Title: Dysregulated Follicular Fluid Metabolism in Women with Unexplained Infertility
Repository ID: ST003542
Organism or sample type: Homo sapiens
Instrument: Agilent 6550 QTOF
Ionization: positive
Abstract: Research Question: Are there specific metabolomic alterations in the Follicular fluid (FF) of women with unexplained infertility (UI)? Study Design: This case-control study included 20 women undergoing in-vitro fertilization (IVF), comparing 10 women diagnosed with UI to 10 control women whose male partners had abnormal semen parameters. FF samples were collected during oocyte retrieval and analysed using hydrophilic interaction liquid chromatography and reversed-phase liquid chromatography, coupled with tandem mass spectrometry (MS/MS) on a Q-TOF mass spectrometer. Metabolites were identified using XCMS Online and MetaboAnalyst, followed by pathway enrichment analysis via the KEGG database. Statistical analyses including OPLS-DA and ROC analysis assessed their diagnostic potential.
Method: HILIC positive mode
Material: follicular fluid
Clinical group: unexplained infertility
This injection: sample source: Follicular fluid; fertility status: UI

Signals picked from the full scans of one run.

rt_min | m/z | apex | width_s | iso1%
3.08 | 523.987 | 1.0e3 | 20 | -
3.08 | 641.901 | 8.2e2 | 20 | -
3.08 | 273.090 | 7.9e2 | 17 | -
3.08 | 638.647 | 7.5e2 | 27 | -
3.14 | 194.004 | 4.2e3 | 33 | -
3.14 | 307.062 | 4.0e3 | 24 | -
3.14 | 399.354 | 1.8e3 | 55 | -
3.14 | 163.121 | 1.6e3 | 122 | -
3.14 | 289.044 | 1.4e3 | 29 | -
3.14 | 425.837 | 1.2e3 | 25 | -
3.14 | 543.750 | 1.2e3 | 20 | -
3.14 | 153.137 | 1.0e3 | 54 | -
3.14 | 294.244 | 9.7e2 | 46 | -
3.14 | 443.807 | 8.8e2 | 20 | -
3.14 | 442.106 | 7.0e2 | 24 | -
3.20 | 777.509 | 7.0e3 | 61 | 32
3.20 | 349.118 | 3.4e3 | 43 | -
3.20 | 529.269 | 2.6e3 | 55 | -
3.20 | 639.905 | 1.1e3 | 20 | -
3.20 | 540.892 | 1.1e3 | 16 | -
3.20 | 835.539 | 1.0e3 | 19 | -
3.20 | 521.064 | 1.0e3 | 11 | -
3.20 | 656.808 | 9.9e2 | 13 | -
3.20 | 868.546 | 8.9e2 | 40 | -
3.20 | 601.709 | 8.0e2 | 20 | -
3.20 | 422.978 | 7.3e2 | 14 | -
3.21 | 547.164 | 1.8e3 | 51 | -
3.21 | 309.921 | 1.6e3 | 29 | -
3.21 | 196.002 | 1.5e3 | 24 | -
3.21 | 350.116 | 1.4e3 | 43 | -
3.21 | 311.918 | 1.3e3 | 24 | -
3.21 | 724.417 | 1.3e3 | 43 | -
3.21 | 284.328 | 1.2e3 | 57 | -
3.21 | 521.990 | 9.8e2 | 24 | -
3.21 | 853.511 | 9.4e2 | 17 | -
3.21 | 546.171 | 8.6e2 | 24 | -
3.21 | 252.118 | 7.6e2 | 12 | -
3.21 | 603.706 | 7.5e2 | 16 | -
3.21 | 757.817 | 7.3e2 | 20 | -
3.21 | 802.402 | 7.2e2 | 15 | -
3.23 | 158.962 | 3.3e3 | 32 | -
3.23 | 429.831 | 1.3e3 | 25 | -
3.23 | 119.104 | 1.0e3 | 60 | -
3.23 | 837.535 | 9.4e2 | 20 | -
3.23 | 195.147 | 8.0e2 | 28 | -
3.23 | 815.774 | 6.9e2 | 17 | -
3.28 | 137.106 | 1.1e3 | 62 | -
3.28 | 453.395 | 1.1e3 | 68 | -
3.28 | 545.748 | 9.7e2 | 20 | -
3.28 | 814.384 | 9.2e2 | 46 | -
3.34 | 226.178 | 7.4e3 | 19 | -
3.34 | 434.776 | 3.5e3 | 28 | 64
3.34 | 198.183 | 1.8e3 | 16 | -
3.34 | 181.052 | 1.6e3 | 28 | -
3.34 | 134.116 | 1.5e3 | 38 | -
3.34 | 340.254 | 9.9e2 | 42 | -
3.34 | 595.366 | 9.7e2 | 13 | -
3.34 | 620.430 | 9.0e2 | 56 | -
3.42 | 371.323 | 4.0e3 | 38 | 31
3.42 | 266.170 | 2.9e3 | 19 | -
3.42 | 268.261 | 2.3e3 | 38 | -
3.42 | 244.188 | 1.9e3 | 19 | -
3.42 | 269.072 | 1.8e3 | 21 | -
3.42 | 208.168 | 1.6e3 | 15 | -
3.42 | 782.436 | 1.6e3 | 85 | -
3.42 | 223.144 | 1.1e3 | 29 | -
3.42 | 353.057 | 1.0e3 | 39 | -
3.49 | 127.071 | 9.4e3 | 35 | -
3.49 | 201.085 | 5.9e3 | 22 | -
3.49 | 208.131 | 5.0e3 | 44 | -
3.49 | 371.159 | 3.9e3 | 30 | -
3.49 | 157.138 | 1.9e3 | 25 | -
3.49 | 248.068 | 1.2e3 | 56 | -
3.49 | 469.389 | 1.1e3 | 126 | -
3.49 | 681.479 | 9.4e2 | 25 | -
3.54 | 240.230 | 9.0e3 | 31 | 14
3.54 | 357.144 | 5.6e3 | 32 | -
3.54 | 424.182 | 2.4e3 | 43 | -
3.54 | 255.157 | 1.8e3 | 22 | -
3.54 | 415.148 | 1.8e3 | 29 | -
3.54 | 415.101 | 1.6e3 | 25 | -
3.54 | 120.100 | 1.4e3 | 30 | -
3.54 | 430.692 | 1.4e3 | 94 | -
3.54 | 209.135 | 1.3e3 | 50 | -
3.54 | 722.333 | 1.1e3 | 49 | -
3.64 | 343.128 | 2.8e3 | 26 | -
3.64 | 404.954 | 2.0e3 | 26 | -
3.64 | 536.160 | 1.8e3 | 121 | -
3.64 | 267.055 | 1.6e3 | 23 | -
3.64 | 231.121 | 1.6e3 | 80 | -
3.64 | 369.293 | 1.5e3 | 43 | -
3.64 | 438.197 | 1.4e3 | 43 | -
3.70 | 293.016 | 3.0e3 | 177 | -
3.70 | 638.616 | 2.0e3 | 56 | -
3.70 | 214.251 | 1.3e3 | 77 | -
3.70 | 610.178 | 1.3e3 | 110 | -
3.70 | 271.165 | 1.2e3 | 72 | -
3.70 | 121.074 | 1.1e3 | 97 | -
3.81 | 201.100 | 7.3e3 | 84 | -
3.81 | 126.064 | 5.7e3 | 43 | -
3.81 | 291.024 | 3.9e3 | 24 | -
3.81 | 350.079 | 3.2e3 | 56 | -
3.81 | 354.085 | 1.9e3 | 181 | -
3.81 | 256.818 | 1.7e3 | 59 | -
3.81 | 214.119 | 1.6e3 | 76 | -
3.81 | 145.101 | 1.1e3 | 26 | -
3.86 | 188.091 | 4.2e3 | 99 | -
3.86 | 216.157 | 3.7e3 | 69 | -
3.86 | 154.059 | 2.9e3 | 34 | -
3.86 | 685.429 | 2.4e3 | 72 | -
3.86 | 778.546 | 2.0e3 | 56 | 71
3.86 | 609.598 | 1.8e3 | 34 | -
3.86 | 798.409 | 1.6e3 | 95 | -
3.86 | 540.530 | 1.6e3 | 105 | -
3.86 | 386.043 | 1.4e3 | 106 | -
3.86 | 721.500 | 1.3e3 | 47 | -
3.86 | 377.322 | 1.3e3 | 109 | -
3.86 | 784.433 | 1.2e3 | 71 | -
3.86 | 318.297 | 1.1e3 | 48 | -
3.86 | 134.094 | 1.1e3 | 90 | -
3.86 | 568.565 | 1.0e3 | 51 | -
3.86 | 563.045 | 1.0e3 | 27 | -
3.94 | 268.115 | 4.9e3 | 99 | -
3.94 | 179.083 | 1.8e3 | 80 | -
3.94 | 286.101 | 1.7e3 | 25 | -
3.94 | 308.083 | 1.7e3 | 21 | -
3.94 | 200.174 | 1.7e3 | 34 | -
3.94 | 780.439 | 1.4e3 | 83 | -
3.94 | 426.354 | 1.3e3 | 25 | -
3.94 | 601.465 | 1.2e3 | 144 | -
4.00 | 119.059 | 8.6e3 | 81 | -
4.00 | 159.025 | 4.8e3 | 32 | -
4.00 | 587.543 | 4.7e3 | 72 | 42
4.00 | 516.291 | 3.3e3 | 59 | -
4.00 | 437.194 | 3.0e3 | 72 | -
4.00 | 172.115 | 2.5e3 | 65 | -
4.00 | 264.973 | 2.4e3 | 15 | -
4.00 | 218.209 | 2.3e3 | 113 | -
4.00 | 246.131 | 1.9e3 | 65 | -
4.00 | 250.142 | 1.9e3 | 52 | -
4.00 | 666.644 | 1.7e3 | 52 | -
4.00 | 581.566 | 1.7e3 | 39 | -
4.00 | 210.108 | 1.6e3 | 25 | -
4.00 | 110.035 | 1.5e3 | 34 | -
4.00 | 881.235 | 1.4e3 | 24 | -
4.05 | 351.211 | 9.1e3 | 24 | -
4.05 | 415.207 | 7.9e3 | 92 | -
4.05 | 338.338 | 6.1e3 | 65 | 27
4.05 | 559.512 | 6.0e3 | 79 | 40
4.05 | 764.531 | 4.3e3 | 68 | 58
4.05 | 593.592 | 2.9e3 | 83 | -
4.05 | 400.339 | 2.4e3 | 20 | -
4.05 | 192.100 | 2.3e3 | 43 | -
4.05 | 432.233 | 2.0e3 | 73 | -
4.05 | 237.100 | 1.9e3 | 95 | -
4.05 | 147.111 | 1.8e3 | 67 | -
4.05 | 151.093 | 1.7e3 | 84 | -
4.05 | 200.136 | 1.7e3 | 21 | -
4.05 | 531.400 | 1.6e3 | 30 | -
4.05 | 110.095 | 1.5e3 | 111 | -
4.05 | 530.305 | 1.4e3 | 47 | -
4.14 | 294.948 | 9.5e3 | 65 | -
4.14 | 274.271 | 9.5e3 | 126 | -
4.14 | 271.099 | 6.4e3 | 124 | -
4.14 | 370.292 | 5.6e3 | 29 | -
4.14 | 156.136 | 4.4e3 | 89 | -
4.14 | 707.485 | 3.7e3 | 56 | -
4.14 | 264.133 | 3.5e3 | 16 | -
4.14 | 147.054 | 2.8e3 | 60 | -
4.14 | 290.266 | 2.3e3 | 105 | -
4.14 | 459.244 | 2.1e3 | 56 | -
4.14 | 227.145 | 2.1e3 | 53 | -
4.14 | 223.974 | 2.1e3 | 18 | -
4.14 | 330.333 | 2.0e3 | 117 | -
4.14 | 295.021 | 2.0e3 | 32 | -
4.14 | 140.079 | 1.9e3 | 65 | -
4.14 | 310.922 | 1.8e3 | 58 | -
4.14 | 272.256 | 1.5e3 | 72 | -
4.14 | 441.286 | 1.4e3 | 24 | -
4.14 | 349.080 | 1.3e3 | 24 | -
4.20 | 272.967 | 8.8e3 | 40 | -
4.20 | 102.090 | 7.9e3 | 62 | -
4.20 | 305.111 | 4.1e3 | 150 | -
4.20 | 368.276 | 3.9e3 | 21 | -
4.20 | 258.106 | 3.4e3 | 29 | -
4.20 | 293.188 | 3.0e3 | 21 | -
4.20 | 168.111 | 3.0e3 | 42 | -
4.20 | 142.085 | 2.8e3 | 29 | -
4.20 | 173.076 | 2.8e3 | 81 | -
4.20 | 280.088 | 2.6e3 | 18 | -
4.20 | 425.205 | 2.2e3 | 29 | -
4.20 | 344.223 | 2.0e3 | 60 | -
4.20 | 246.240 | 1.9e3 | 107 | -
4.20 | 113.075 | 1.8e3 | 40 | -
4.20 | 376.147 | 1.5e3 | 109 | -
4.20 | 344.164 | 1.5e3 | 34 | -
4.20 | 678.474 | 1.4e3 | 141 | -
4.20 | 334.109 | 1.3e3 | 79 | -
4.29 | 133.074 | 7.6e3 | 97 | -
4.29 | 344.276 | 5.7e3 | 21 | -
4.29 | 286.162 | 4.3e3 | 34 | -
4.29 | 116.092 | 4.1e3 | 32 | -
4.29 | 265.001 | 3.9e3 | 42 | -
4.29 | 156.111 | 3.4e3 | 87 | -
4.29 | 143.080 | 2.9e3 | 56 | -
4.29 | 101.106 | 2.3e3 | 63 | -
4.29 | 360.157 | 1.9e3 | 77 | -
4.29 | 419.191 | 1.9e3 | 69 | -
4.29 | 213.131 | 1.9e3 | 76 | -
4.29 | 293.114 | 1.8e3 | 48 | -
4.29 | 722.500 | 1.7e3 | 114 | -
4.29 | 280.190 | 1.7e3 | 80 | -
4.29 | 152.114 | 1.6e3 | 109 | -
4.29 | 154.094 | 1.6e3 | 52 | -
4.29 | 376.186 | 1.6e3 | 46 | -
4.35 | 204.066 | 1.0e4 | 59 | -
4.35 | 239.127 | 6.7e3 | 44 | -
4.35 | 368.181 | 6.6e3 | 69 | -
4.35 | 116.105 | 6.3e3 | 84 | -
4.35 | 289.119 | 4.1e3 | 75 | -
4.35 | 230.137 | 4.0e3 | 130 | -
4.35 | 311.161 | 3.6e3 | 72 | -
4.35 | 234.075 | 3.4e3 | 128 | -
4.35 | 346.140 | 2.8e3 | 69 | -
4.35 | 101.071 | 2.7e3 | 68 | -
4.35 | 446.238 | 2.5e3 | 36 | -
4.35 | 416.211 | 2.5e3 | 49 | -
4.35 | 142.121 | 2.4e3 | 83 | -
4.35 | 355.165 | 2.3e3 | 59 | -
4.35 | 277.112 | 2.2e3 | 29 | -
4.35 | 232.073 | 2.1e3 | 197 | -
4.35 | 210.085 | 2.0e3 | 75 | -
4.35 | 282.276 | 1.7e3 | 75 | -
4.43 | 361.091 | 8.8e3 | 25 | -
4.43 | 463.101 | 7.0e3 | 20 | -
4.43 | 265.119 | 6.5e3 | 51 | -
4.43 | 328.245 | 5.7e3 | 22 | -
4.43 | 159.045 | 5.7e3 | 75 | -
4.43 | 302.229 | 5.0e3 | 29 | -
4.43 | 469.130 | 5.0e3 | 25 | -
4.43 | 276.088 | 5.0e3 | 69 | -
4.43 | 454.119 | 4.8e3 | 20 | -
4.43 | 323.174 | 3.9e3 | 64 | -
4.43 | 100.111 | 3.8e3 | 129 | -
4.43 | 708.498 | 3.8e3 | 59 | 55
4.43 | 280.137 | 3.6e3 | 83 | -
4.43 | 159.147 | 3.5e3 | 34 | -
4.43 | 362.170 | 3.5e3 | 148 | -
4.43 | 140.116 | 3.0e3 | 95 | -
4.43 | 610.616 | 2.2e3 | 47 | -
4.43 | 192.135 | 2.2e3 | 120 | -
4.43 | 435.225 | 2.0e3 | 68 | -
4.43 | 330.145 | 1.9e3 | 72 | -
4.43 | 311.125 | 1.7e3 | 63 | -
4.48 | 239.077 | 9.1e3 | 17 | -
4.48 | 255.099 | 8.5e3 | 83 | -
4.48 | 171.148 | 7.9e3 | 77 | -
4.48 | 175.088 | 7.4e3 | 62 | -
4.48 | 218.083 | 5.2e3 | 50 | -
4.48 | 272.084 | 5.0e3 | 41 | -
4.48 | 800.609 | 4.3e3 | 33 | 48
4.48 | 295.130 | 3.6e3 | 80 | -
4.48 | 195.120 | 3.2e3 | 135 | -
4.48 | 366.170 | 3.0e3 | 59 | -
4.48 | 760.576 | 2.9e3 | 29 | -
4.48 | 460.264 | 2.9e3 | 37 | -
4.48 | 338.228 | 2.8e3 | 29 | -
4.48 | 339.192 | 2.7e3 | 80 | -
4.48 | 176.073 | 2.5e3 | 34 | -
4.48 | 277.116 | 2.3e3 | 72 | -
4.48 | 164.926 | 2.2e3 | 20 | -
4.48 | 433.207 | 2.2e3 | 83 | -
4.48 | 231.141 | 2.1e3 | 59 | -
4.48 | 319.131 | 2.0e3 | 75 | -
4.48 | 537.389 | 1.8e3 | 59 | -
4.48 | 679.592 | 1.7e3 | 20 | -
4.48 | 207.121 | 1.7e3 | 113 | -
4.48 | 680.476 | 1.6e3 | 94 | -
4.57 | 786.594 | 9.7e3 | 24 | 51
4.57 | 283.129 | 9.4e3 | 53 | -
4.57 | 212.093 | 9.3e3 | 53 | -
4.57 | 112.111 | 9.3e3 | 40 | -
4.57 | 471.088 | 7.7e3 | 21 | -
4.57 | 143.116 | 7.6e3 | 60 | -
4.57 | 354.166 | 6.7e3 | 66 | -
4.57 | 774.593 | 6.5e3 | 24 | 48
4.57 | 240.123 | 6.4e3 | 56 | -
4.57 | 364.187 | 5.4e3 | 84 | 34
4.57 | 377.148 | 5.2e3 | 12 | -
4.57 | 746.561 | 5.0e3 | 21 | -
4.57 | 210.133 | 4.9e3 | 48 | -
4.57 | 309.145 | 4.8e3 | 69 | -
4.57 | 380.184 | 4.6e3 | 65 | -
4.57 | 758.562 | 4.5e3 | 24 | -
4.57 | 191.072 | 3.5e3 | 41 | -
4.57 | 772.581 | 3.5e3 | 29 | -
4.57 | 256.099 | 3.4e3 | 86 | -
4.57 | 226.135 | 2.7e3 | 81 | -
4.57 | 153.064 | 2.6e3 | 68 | -
4.57 | 253.163 | 2.4e3 | 75 | -
4.57 | 127.084 | 2.3e3 | 53 | -
4.57 | 180.100 | 2.2e3 | 55 | -
4.57 | 382.197 | 2.2e3 | 68 | -
4.57 | 369.182 | 2.0e3 | 65 | -
4.57 | 732.541 | 2.0e3 | 93 | -
4.57 | 348.191 | 1.8e3 | 83 | -
4.57 | 422.211 | 1.7e3 | 68 | -
4.57 | 226.109 | 1.5e3 | 37 | -
4.62 | 222.029 | 1.0e4 | 19 | -
4.62 | 241.146 | 9.5e3 | 67 | -
4.62 | 352.186 | 8.8e3 | 69 | 25
4.62 | 170.090 | 8.2e3 | 16 | -
4.62 | 242.127 | 6.9e3 | 131 | -
4.62 | 104.069 | 6.6e3 | 19 | -
4.62 | 721.638 | 6.0e3 | 21 | 42
4.62 | 180.019 | 5.7e3 | 24 | -
4.62 | 274.198 | 4.7e3 | 27 | -
4.62 | 211.152 | 4.1e3 | 130 | -
4.62 | 326.172 | 3.9e3 | 36 | -
4.62 | 197.137 | 3.7e3 | 80 | -
4.62 | 253.107 | 3.6e3 | 43 | -
4.62 | 254.104 | 3.6e3 | 41 | -
4.62 | 321.162 | 2.8e3 | 60 | -
4.62 | 665.576 | 2.8e3 | 39 | -
4.62 | 409.207 | 2.6e3 | 41 | -
4.62 | 388.146 | 2.5e3 | 84 | -
4.62 | 251.124 | 2.4e3 | 21 | -
4.62 | 419.228 | 2.3e3 | 75 | -
4.62 | 295.165 | 2.0e3 | 88 | -
4.62 | 178.121 | 1.9e3 | 96 | -
4.62 | 468.245 | 1.8e3 | 41 | -
4.62 | 193.131 | 1.8e3 | 33 | -
4.69 | 495.291 | 8.2e3 | 19 | -
4.69 | 185.137 | 8.0e3 | 38 | -
4.69 | 199.153 | 7.6e3 | 38 | -
4.69 | 194.115 | 7.5e3 | 34 | -
4.69 | 440.252 | 6.6e3 | 18 | -
4.69 | 265.048 | 6.1e3 | 18 | -
4.69 | 298.177 | 6.1e3 | 18 | -
4.69 | 184.121 | 6.1e3 | 125 | -
4.69 | 454.273 | 5.9e3 | 56 | -
4.69 | 309.185 | 5.4e3 | 38 | -
4.69 | 383.233 | 5.4e3 | 21 | -
4.69 | 423.085 | 5.0e3 | 11 | -
4.69 | 566.325 | 4.8e3 | 42 | -
4.69 | 313.221 | 4.7e3 | 32 | -
4.69 | 452.250 | 4.7e3 | 32 | -
4.69 | 278.043 | 4.5e3 | 18 | -
4.69 | 355.365 | 4.3e3 | 18 | -
4.69 | 397.208 | 4.2e3 | 48 | -
4.69 | 324.194 | 4.1e3 | 36 | -
4.69 | 255.600 | 3.2e3 | 75 | -
4.69 | 411.224 | 2.9e3 | 41 | -
4.69 | 337.159 | 2.8e3 | 66 | -
4.69 | 213.168 | 2.7e3 | 52 | -
4.69 | 340.189 | 2.7e3 | 41 | -
4.69 | 256.173 | 2.7e3 | 87 | -
4.69 | 394.207 | 2.2e3 | 74 | -
4.69 | 346.175 | 2.0e3 | 83 | -
4.74 | 575.487 | 9.1e3 | 61 | 36
4.74 | 481.312 | 9.0e3 | 56 | -
4.74 | 568.342 | 8.9e3 | 34 | -
4.74 | 480.339 | 8.8e3 | 18 | -
4.74 | 552.349 | 8.6e3 | 53 | -
4.74 | 453.163 | 8.5e3 | 44 | -
4.74 | 228.180 | 7.4e3 | 59 | -
4.74 | 139.048 | 7.3e3 | 27 | -
4.74 | 405.212 | 7.3e3 | 63 | -
4.74 | 701.404 | 6.9e3 | 53 | 53
4.74 | 576.307 | 6.5e3 | 14 | -
4.74 | 424.255 | 6.4e3 | 30 | -
4.74 | 322.176 | 6.0e3 | 38 | -
4.74 | 351.203 | 5.7e3 | 51 | -
4.74 | 623.387 | 5.7e3 | 48 | -
4.74 | 438.272 | 5.6e3 | 21 | -
4.74 | 365.216 | 5.4e3 | 47 | -
4.74 | 184.071 | 5.1e3 | 27 | -
4.74 | 422.238 | 4.9e3 | 48 | -
4.74 | 462.232 | 4.8e3 | 18 | -
4.74 | 517.275 | 4.5e3 | 23 | -
4.74 | 321.084 | 4.4e3 | 11 | -
4.74 | 436.253 | 4.3e3 | 48 | -
4.74 | 580.348 | 4.3e3 | 18 | -
4.74 | 554.362 | 4.1e3 | 35 | -
4.74 | 114.891 | 4.0e3 | 35 | -
4.74 | 542.319 | 3.9e3 | 30 | -
4.74 | 476.249 | 3.9e3 | 99 | -
4.74 | 420.262 | 3.8e3 | 39 | -
4.74 | 379.197 | 3.8e3 | 27 | -
4.74 | 393.212 | 3.8e3 | 56 | -
4.74 | 128.117 | 3.2e3 | 35 | -
4.74 | 392.121 | 2.8e3 | 18 | -
4.74 | 348.154 | 2.7e3 | 90 | -
4.74 | 282.188 | 2.3e3 | 77 | -
4.74 | 335.182 | 2.0e3 | 83 | -
4.74 | 429.238 | 1.9e3 | 23 | -
4.74 | 356.236 | 1.8e3 | 19 | -
4.74 | 475.259 | 1.8e3 | 15 | -
4.80 | 603.517 | 7.9e3 | 52 | 48
4.80 | 198.029 | 6.6e3 | 15 | -
